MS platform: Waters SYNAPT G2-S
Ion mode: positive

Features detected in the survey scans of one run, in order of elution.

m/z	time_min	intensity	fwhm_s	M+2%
527.2450	23.43	7.9e2	103	-
266.9984	23.43	5.6e2	61	-
693.1790	23.43	5.0e2	29	-
577.5109	23.43	4.3e2	29	-
193.1426	23.43	4.0e2	25	-
785.5863	23.43	3.5e2	41	-
665.4200	23.49	9.6e2	95	-
437.3078	23.49	7.9e2	29	-
570.5943	23.49	6.0e2	119	-
794.7173	23.49	5.0e2	58	-
824.7645	23.49	4.9e2	66	-
710.2031	23.55	8.8e2	131	-
125.0256	23.55	8.1e2	173	-
640.5780	23.55	7.7e2	46	-
733.5431	23.55	6.9e2	107	-
413.2615	23.55	6.6e2	37	-
677.4582	23.55	6.2e2	42	-
335.1664	23.55	5.5e2	41	-
512.4130	23.55	5.2e2	71	-
360.9571	23.55	4.1e2	54	-
542.2635	23.55	3.7e2	20	-
788.5966	23.63	8.0e2	119	-
517.3515	23.63	7.5e2	58	-
814.6230	23.63	7.0e2	49	-
773.6005	23.63	6.4e2	70	-
240.9873	23.63	5.6e2	53	-
102.9684	23.63	5.6e2	102	-
785.6088	23.63	5.4e2	42	-
549.4829	23.63	5.4e2	37	-
407.3372	23.63	3.3e2	20	-
575.4955	23.69	6.8e2	46	-
353.2198	23.69	5.9e2	65	-
227.1999	23.69	4.7e2	37	-
838.2299	23.69	3.6e2	42	-
509.3571	23.77	9.2e2	148	-
746.5513	23.77	7.4e2	70	-
537.4843	23.77	6.9e2	61	-
705.4963	23.77	6.4e2	78	-
790.5937	23.77	5.3e2	44	-
782.1369	23.83	9.1e2	54	-
